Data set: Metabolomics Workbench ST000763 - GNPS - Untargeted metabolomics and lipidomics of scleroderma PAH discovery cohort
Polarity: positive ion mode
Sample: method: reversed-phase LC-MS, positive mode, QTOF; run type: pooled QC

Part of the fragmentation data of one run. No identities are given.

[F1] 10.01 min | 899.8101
261.2201 → 3
262.2242 → 3
263.2331 → 3
338.2786 → 3
339.2861 → 3
340.2907 → 3
576.5009 → 4
577.5075 → 4
597.4861 → 5
598.4890 → 19
599.4948 → 49
600.5013 → 69
601.5102 → 69
602.5156 → 81
603.5237 → 56
604.5271 → 45
625.5087 → 4
626.5117 → 4
628.5321 → 3
864.7441 → 11
881.7410 → 4
882.7518 → 100

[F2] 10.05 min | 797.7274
184.0712 → 1
211.1998 → 1
467.4093 → 2
468.4121 → 2
494.4237 → 2
495.4323 → 5
496.4403 → 8
497.4483 → 8
498.4488 → 9
521.4567 → 2
522.4590 → 5
523.4641 → 12
524.4647 → 10
525.4818 → 5
526.4793 → 3
549.4843 → 1
550.4902 → 2
551.4899 → 7
552.4979 → 8
553.5105 → 2
578.5163 → 1
579.5320 → 5
580.5283 → 6
582.5419 → 1
607.5557 → 2
608.5601 → 3
780.7016 → 1
797.7310 → 100

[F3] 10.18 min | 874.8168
243.2117 → 3
244.2147 → 3
261.2222 → 8
262.2247 → 7
263.2351 → 5
264.2408 → 3
313.2744 → 5
314.2781 → 5
339.2887 → 5
340.2935 → 5
573.4882 → 16
574.4918 → 48
575.4978 → 74
576.5065 → 81
577.5114 → 98
578.5223 → 68
579.5253 → 69
599.5043 → 25
600.5069 → 81
601.5106 → 100
602.5229 → 16
603.5260 → 20
604.5378 → 3
605.5425 → 3
839.7410 → 16
856.7472 → 3
857.7508 → 89
871.9802 → 5

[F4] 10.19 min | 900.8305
261.2213 → 3
262.2253 → 2
263.2365 → 4
264.2407 → 3
265.2508 → 3
338.2783 → 2
339.2886 → 4
340.2935 → 3
575.5011 → 5
576.5070 → 10
577.5105 → 10
599.5034 → 31
600.5065 → 80
601.5112 → 94
602.5215 → 85
603.5250 → 92
604.5388 → 28
605.5409 → 31
625.5179 → 2
626.5236 → 9
627.5271 → 12
628.5396 → 2
629.5422 → 3
865.7551 → 13
882.7651 → 3
883.7650 → 100
897.9138 → 4

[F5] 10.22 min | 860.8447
245.2269 → 2
263.2370 → 6
265.2525 → 2
299.2576 → 2
313.2749 → 2
339.2898 → 3
549.4870 → 2
561.4868 → 84
563.5019 → 100
565.5188 → 6
573.4875 → 17
575.5027 → 64
577.5193 → 10
587.5026 → 71
589.5187 → 23
601.5179 → 87
603.5339 → 14
825.7312 → 5
843.7424 → 30
858.0152 → 3

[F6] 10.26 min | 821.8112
184.0722 → 11
265.2493 → 3
521.4561 → 21
522.4601 → 72
522.8052 → 4
523.4741 → 92
524.4753 → 67
547.4634 → 40
548.4724 → 100
549.4884 → 82
550.4884 → 48
551.4997 → 23
575.5005 → 44
576.5070 → 61
577.5227 → 78
578.5185 → 24
604.5450 → 19
720.5856 → 7
734.5576 → 14
804.7025 → 10

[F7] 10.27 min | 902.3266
203.1784 → 6
269.2267 → 6
270.2293 → 6
287.2401 → 9
288.2378 → 7
313.2762 → 6
314.2770 → 8
576.5023 → 7
577.5101 → 19
578.5197 → 49
579.5246 → 99
580.5318 → 75
581.5308 → 16
596.8687 → 6
597.8641 → 59
600.5050 → 16
601.5137 → 30
602.5216 → 27
603.5256 → 14
604.5384 → 13
613.8905 → 25
626.5241 → 10
627.5268 → 25
628.5331 → 29
884.7800 → 23
885.7643 → 14
885.7970 → 11
902.3225 → 100

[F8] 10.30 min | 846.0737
523.4550 → 5
549.4920 → 39
551.5079 → 15
577.5237 → 25
758.5731 → 100
787.6030 → 17

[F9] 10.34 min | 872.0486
265.2717 → 12
537.4847 → 9
550.4940 → 27
573.4822 → 54
573.5164 → 9
574.4813 → 73
575.4977 → 36
576.5095 → 100
598.5027 → 19
601.5105 → 19
854.8258 → 100

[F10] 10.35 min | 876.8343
263.2379 → 5
264.2406 → 4
265.2509 → 4
266.2569 → 2
313.2741 → 3
314.2774 → 3
339.2893 → 2
340.2942 → 2
574.4916 → 3
575.5031 → 41
576.5060 → 88
577.5106 → 98
578.5210 → 86
579.5245 → 85
601.5192 → 36
602.5219 → 94
603.5248 → 100
604.5383 → 10
605.5411 → 12
841.7556 → 7
859.7662 → 42
873.9886 → 4

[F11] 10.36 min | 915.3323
609.8665 → 7
610.8730 → 57
611.8796 → 61
612.8854 → 41
613.8920 → 17
614.8961 → 2
915.3318 → 100

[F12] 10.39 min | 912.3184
264.2673 → 1
287.2395 → 1
339.2901 → 1
369.3517 → 1
589.5138 → 1
591.5366 → 7
603.5395 → 1
606.8423 → 1
606.8645 → 1
607.8552 → 18
608.8597 → 23
609.8615 → 20
610.8710 → 13
611.5035 → 1
611.8809 → 9
612.6099 → 1
612.8842 → 6
613.5140 → 2
613.8913 → 3
614.6239 → 1
614.9022 → 1
615.5303 → 1
617.5609 → 1
625.5169 → 2
639.5362 → 1
894.8515 → 5
895.7791 → 2
912.3120 → 100

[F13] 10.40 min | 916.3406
610.8654 → 5
611.8783 → 46
612.8840 → 40
613.8889 → 16
614.8940 → 2
916.3377 → 100

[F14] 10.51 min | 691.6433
147.1168 → 3
161.1319 → 3
243.2105 → 2
369.3513 → 77
370.3551 → 100
674.5908 → 3

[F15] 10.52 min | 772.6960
83.0874 → 2
100.1125 → 20
184.0728 → 7
343.1826 → 2
343.2057 → 4
344.2029 → 5
772.6971 → 100

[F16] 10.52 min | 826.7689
184.0704 → 4
184.0934 → 1
239.2336 → 2
240.2375 → 1
523.4657 → 2
524.4741 → 7
525.4790 → 8
551.5006 → 9
552.4672 → 1
552.5083 → 33
553.4629 → 1
553.5089 → 41
580.5425 → 5
581.5360 → 5
581.5697 → 1
826.7734 → 100

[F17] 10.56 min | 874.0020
313.2845 → 5
369.3536 → 18
526.4738 → 4
573.4958 → 12
574.4681 → 3
574.4941 → 26
574.5925 → 25
575.5044 → 57
575.5419 → 6
576.5071 → 100
576.5933 → 19
577.5228 → 19
578.5271 → 21
591.5330 → 18
599.4985 → 32
600.5078 → 74
601.5207 → 21
602.4871 → 5
602.5169 → 25
603.5237 → 6
603.5428 → 5
758.5718 → 3
786.5952 → 11
838.7204 → 10
856.7206 → 13
856.7606 → 35
856.8149 → 5
856.8477 → 12

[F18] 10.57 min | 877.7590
265.2532 → 3
575.5042 → 21
576.5073 → 38
577.5187 → 69
578.5214 → 100
579.5347 → 20
580.5381 → 36
603.5350 → 51
604.5380 → 90
605.5508 → 3
606.5519 → 6
860.7794 → 8
874.9962 → 3

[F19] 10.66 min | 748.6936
83.0864 → 2
100.1132 → 34
319.1940 → 2
320.2015 → 1
369.3554 → 2
370.3591 → 2
379.2127 → 1
380.2229 → 1
746.3085 → 1
748.6948 → 100

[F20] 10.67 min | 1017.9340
102.1292 → 1
369.3515 → 38
635.6406 → 1
649.5920 → 2
729.6533 → 1
737.7020 → 2
912.9114 → 1
917.9117 → 1
918.9207 → 2
957.7352 → 2
959.8100 → 2
1017.9335 → 100

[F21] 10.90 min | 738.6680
88.0768 → 100
88.1135 → 73
100.1127 → 12
180.0040 → 6
180.9958 → 5
355.3294 → 4
369.3480 → 22
370.3508 → 11
382.3525 → 9
427.0902 → 5
433.2881 → 8
439.3870 → 12
521.4559 → 7
580.5386 → 55
642.6007 → 5
685.5670 → 15
703.5698 → 45
721.4660 → 5
721.4848 → 10
721.5833 → 8
721.6756 → 8

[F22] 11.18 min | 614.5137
100.1130 → 19
133.0833 → 1
252.9776 → 1
266.9933 → 2
268.9793 → 1
281.0133 → 4
295.0315 → 3
297.0053 → 1
309.0452 → 2
309.0864 → 1
315.2827 → 1
341.3031 → 1
549.3274 → 3
551.2969 → 1
561.3606 → 1
563.3348 → 6
563.3558 → 2
579.3759 → 9
579.5505 → 1
596.3928 → 1
597.3847 → 3
597.4043 → 1
597.4351 → 1
597.4615 → 1
597.4831 → 1
614.5146 → 100

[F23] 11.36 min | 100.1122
53.0425 → 4
55.0578 → 100
83.0874 → 73
100.1136 → 63

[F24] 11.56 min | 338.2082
83.0870 → 12
84.0817 → 17
88.0769 → 5
88.1134 → 56
100.1126 → 100
102.1301 → 8
104.9924 → 5
127.0863 → 11
158.0108 → 5
170.0922 → 8
195.0780 → 13
195.1114 → 5
197.0941 → 7
212.1394 → 12
217.8708 → 4
236.1431 → 6
237.1297 → 8
237.1509 → 6
238.1525 → 6
239.1419 → 56
254.1505 → 11
254.1799 → 16
255.1440 → 36
277.9522 → 14
296.1640 → 11
296.1942 → 22
321.1921 → 8
321.2706 → 9

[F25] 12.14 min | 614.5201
83.0871 → 1
100.1127 → 21
133.0869 → 1
252.9825 → 1
266.9983 → 2
281.0136 → 5
295.0296 → 2
309.0455 → 2
521.2600 → 1
549.3318 → 2
551.3022 → 1
563.3448 → 6
579.3751 → 10
579.5344 → 2
597.3881 → 3
597.4595 → 2
614.5146 → 100

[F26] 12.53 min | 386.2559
59.0630 → 5
74.0979 → 60
83.0876 → 6
88.1132 → 61
100.1132 → 49
102.1278 → 20
116.1454 → 6
147.1205 → 4
238.0006 → 5
265.9801 → 4
299.1782 → 3
299.2331 → 4
301.2145 → 3
303.1452 → 5
313.1206 → 4
325.9527 → 4
326.0393 → 4
327.0815 → 22
351.3130 → 4
368.3340 → 5
369.0833 → 3
369.1009 → 3
369.1248 → 25
369.1726 → 6
369.1954 → 28
369.2594 → 7
369.2767 → 12
369.3507 → 100

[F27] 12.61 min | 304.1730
69.0346 → 5
69.0726 → 5
82.9452 → 3
88.0765 → 3
88.1133 → 26
98.9757 → 3
99.0116 → 3
102.1265 → 4
104.9923 → 9
111.1175 → 11
113.0596 → 86
183.9531 → 20
199.1669 → 13
200.9249 → 4
218.9312 → 6
220.1039 → 3
221.0918 → 3
241.1983 → 3
244.0090 → 9
244.0429 → 5
262.9815 → 48
269.1348 → 5
269.1519 → 4
269.2112 → 3
287.1220 → 4
287.1479 → 20
287.2216 → 5
304.1723 → 100

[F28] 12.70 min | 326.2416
84.0816 → 2
88.0766 → 4
88.1128 → 80
89.1170 → 4
100.1130 → 5
102.1289 → 2
107.9664 → 2
127.0852 → 3
171.1129 → 3
181.0144 → 3
223.9736 → 3
224.1115 → 2
225.0862 → 2
225.1203 → 4
225.1615 → 3
239.1476 → 11
241.1893 → 2
265.9604 → 5
265.9877 → 6
266.0043 → 3
266.1479 → 3
266.9766 → 2
267.1671 → 2
284.1610 → 3
284.1957 → 3
291.1967 → 2
309.2281 → 19
326.2454 → 100

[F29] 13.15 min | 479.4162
88.0762 → 5
88.1132 → 100
89.1163 → 23

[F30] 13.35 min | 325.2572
84.0826 → 8
88.1133 → 100
100.1131 → 3
127.0855 → 6
139.0142 → 3
181.0619 → 6
196.1445 → 5
208.1684 → 6
222.9775 → 4
223.1064 → 16
224.1078 → 6
224.1305 → 4
224.1752 → 2
238.1543 → 19
242.1129 → 4
242.1502 → 2
242.1865 → 11
264.9886 → 15
265.1670 → 4
266.1500 → 4
266.1873 → 4
283.1728 → 11
308.1609 → 3
308.2580 → 3
325.2601 → 75

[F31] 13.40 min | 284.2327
84.0813 → 4
88.1130 → 100
100.1116 → 5
114.9619 → 5
127.0872 → 4
133.0865 → 3
155.0825 → 3
165.0019 → 3
179.9951 → 4
182.9843 → 3
183.1109 → 6
183.1505 → 4
197.1297 → 8
199.1797 → 13
201.1613 → 7
224.0204 → 3
224.0416 → 5
224.1372 → 3
225.0848 → 4
225.1216 → 9
239.1480 → 9
242.1506 → 10
249.1828 → 3
266.1862 → 6
267.1303 → 4
267.1468 → 7
267.2006 → 3
284.2328 → 76

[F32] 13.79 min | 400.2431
74.0978 → 5
88.0768 → 9
88.1129 → 100
100.1131 → 3
102.1280 → 2
271.1528 → 4
313.1833 → 3
339.9653 → 5
341.1816 → 2
382.3152 → 2
383.2306 → 3
383.2818 → 7

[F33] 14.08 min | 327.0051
80.9751 → 4
88.1133 → 20
89.1172 → 5
98.9846 → 100
100.1125 → 5
127.0868 → 4
151.0539 → 5
152.0620 → 19
153.0692 → 14
155.0810 → 5
168.0572 → 7
174.9916 → 58
215.0268 → 26
222.9477 → 4
223.0041 → 5
224.9770 → 7
228.0913 → 10
233.0361 → 17
240.1334 → 4
240.1705 → 9
244.9589 → 8
250.9992 → 61
251.0442 → 16
266.9888 → 16
268.1308 → 4
309.2080 → 4
310.1756 → 8
327.0065 → 88

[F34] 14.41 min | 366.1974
88.1136 → 54
100.1126 → 2
201.0462 → 9
223.1083 → 6
279.0931 → 100
282.1790 → 3
283.1756 → 3
324.1909 → 3
331.2468 → 3
366.1992 → 38

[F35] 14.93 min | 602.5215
88.0772 → 21
88.1133 → 100
525.2197 → 9

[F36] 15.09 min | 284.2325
84.0817 → 5
88.0759 → 4
88.1130 → 100
100.1123 → 5
114.9615 → 6
127.0872 → 4
155.0808 → 4
157.0954 → 4
179.9952 → 4
183.0746 → 3
183.1117 → 7
197.1320 → 9
198.1602 → 3
199.1797 → 12
199.9661 → 4
200.1382 → 3
201.1615 → 5
224.0207 → 3
224.1377 → 3
225.1249 → 11
239.1459 → 12
242.1517 → 6
242.1803 → 5
249.1841 → 4
266.1835 → 3
267.1364 → 9
267.1780 → 7
284.2312 → 73

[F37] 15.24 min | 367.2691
84.0823 → 8
88.1133 → 66
89.1161 → 19
100.1139 → 4
102.1268 → 3
127.0879 → 4
201.0450 → 9
202.0472 → 6
210.1214 → 3
223.1094 → 3
224.1096 → 6
238.1553 → 8
247.0078 → 4
263.0175 → 33
266.1194 → 5
266.1472 → 5
279.0932 → 28
280.0964 → 100
280.1667 → 13
280.2027 → 18
283.1869 → 3
284.1213 → 5
284.1568 → 5
306.9415 → 5
322.9740 → 7
325.1872 → 11
332.2410 → 3
349.1914 → 5

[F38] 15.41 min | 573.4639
59.0633 → 21
88.1142 → 1
261.1168 → 1
453.1740 → 3
455.2242 → 2
490.2673 → 1
513.1838 → 2
513.2740 → 1
538.3224 → 1
556.4183 → 1
573.4646 → 100

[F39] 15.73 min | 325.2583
84.0821 → 9
88.1131 → 100
100.1124 → 4
127.0854 → 6
154.0991 → 3
155.0862 → 3
180.1708 → 3
181.0611 → 4
196.1427 → 7
198.1262 → 3
208.1691 → 6
220.9705 → 4
223.1098 → 18
223.9789 → 3
224.0701 → 4
224.1035 → 3
224.1725 → 6
225.0955 → 4
238.1538 → 20
242.1149 → 3
242.1852 → 11
243.1049 → 4
256.9548 → 3
264.9917 → 15
266.1847 → 4
283.1670 → 10
308.1566 → 4
325.2585 → 70

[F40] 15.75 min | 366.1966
88.1133 → 49
181.0619 → 2
201.0457 → 11
223.1068 → 5
263.0185 → 2
279.0928 → 100
282.1783 → 3
283.1733 → 2
324.1924 → 2

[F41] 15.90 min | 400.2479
74.0984 → 5
88.0767 → 10
88.1132 → 100
100.1129 → 3
271.1530 → 5
339.9683 → 5
341.1794 → 2
382.3156 → 4
383.2248 → 3
383.2789 → 4
400.2489 → 66

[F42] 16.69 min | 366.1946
88.1133 → 52
201.0458 → 11
223.1077 → 4
279.0930 → 100
282.1827 → 3
324.1935 → 3
331.2549 → 2
366.1996 → 38

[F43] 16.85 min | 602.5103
88.0770 → 7
88.1132 → 32
100.1105 → 1
537.2548 → 2
602.5097 → 100

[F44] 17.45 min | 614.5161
83.0873 → 1
100.1128 → 21
252.9831 → 1
266.9978 → 1
281.0139 → 4
295.0324 → 1
309.0446 → 1
489.0532 → 1
549.3275 → 1
563.3414 → 6
579.3726 → 6
579.5302 → 1
597.3831 → 2
597.4601 → 1
614.5156 → 100

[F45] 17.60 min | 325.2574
84.0825 → 7
88.1128 → 100
100.1123 → 3
127.0854 → 6
139.0135 → 3
181.0604 → 4
196.1419 → 7
204.9366 → 3
208.1684 → 5
222.9757 → 2
223.1071 → 14
224.1059 → 6
224.1364 → 4
224.1727 → 4
226.1181 → 2
238.1553 → 19
239.1378 → 2
242.1507 → 4
242.1865 → 13
256.9624 → 3
264.9860 → 14
265.0650 → 4
266.1843 → 4
283.1380 → 2
283.1765 → 9
308.1604 → 3
308.2570 → 6
325.2602 → 78

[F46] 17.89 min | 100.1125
53.0413 → 4
55.0581 → 100
83.0878 → 68
100.1145 → 54

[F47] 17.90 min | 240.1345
84.0805 → 2
85.0410 → 24
85.0906 → 3
86.0993 → 1
88.1107 → 1
97.0494 → 1
102.0916 → 2
111.0526 → 1
127.0866 → 52
128.0911 → 2
133.0843 → 2
149.0247 → 2
153.1004 → 3
156.0830 → 2
156.1201 → 2
157.1304 → 5
170.0882 → 3
171.0859 → 2
180.9794 → 3
181.0553 → 6
195.1262 → 8
198.0881 → 11
198.0990 → 1
198.1246 → 4
198.1573 → 3
222.1203 → 3
223.1162 → 10
240.1354 → 100

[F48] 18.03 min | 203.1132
82.9990 → 100
83.9982 → 6
100.1133 → 5
101.0089 → 84
101.9525 → 7
101.9718 → 6
102.0124 → 2
102.0870 → 7
102.0915 → 4
111.0002 → 5
125.0223 → 5
125.0397 → 2
128.9558 → 4
142.9358 → 3
143.0195 → 27
143.0552 → 78
144.0533 → 4
144.0906 → 4
151.0785 → 6
158.9383 → 4
159.0754 → 4
161.0350 → 5
186.0536 → 4
187.1275 → 4
203.1106 → 43

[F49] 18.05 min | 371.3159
55.0567 → 6
59.0633 → 73
73.0316 → 4
83.0847 → 6
88.1109 → 21
100.1130 → 30
101.0575 → 7
101.0656 → 12
101.1154 → 11
111.0468 → 13
129.0557 → 38
147.0640 → 11
151.0841 → 5
209.1852 → 5
225.9852 → 5
241.1841 → 7
259.1974 → 5
266.9911 → 7
270.1252 → 9
272.1553 → 5
284.1626 → 23
311.0285 → 7
353.1362 → 6
353.2728 → 4
354.1567 → 17
354.3400 → 4
354.3796 → 14
371.3206 → 100

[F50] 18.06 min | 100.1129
53.0415 → 4
55.0579 → 100
83.0880 → 68
100.1143 → 56

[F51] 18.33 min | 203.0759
82.9986 → 94
83.9989 → 5
101.0093 → 72
101.9479 → 4
102.0089 → 3
102.0870 → 3
102.9690 → 4
111.0040 → 3
119.0168 → 6
141.0765 → 2
143.0194 → 17
143.0546 → 100
143.0843 → 2
144.0527 → 3
161.0315 → 2
161.0668 → 3
161.9678 → 2
173.1078 → 8
185.0440 → 6
188.1217 → 3

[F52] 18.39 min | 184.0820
59.0639 → 6
82.9990 → 100
84.0811 → 13
85.0420 → 2
100.0524 → 2
100.1113 → 4
101.0092 → 45
101.1084 → 29
101.9500 → 3
111.0037 → 4
124.0243 → 61
125.1081 → 3
127.0841 → 2
142.0330 → 3
142.0581 → 2
142.0977 → 6
143.0172 → 6
143.0552 → 51
184.0814 → 26
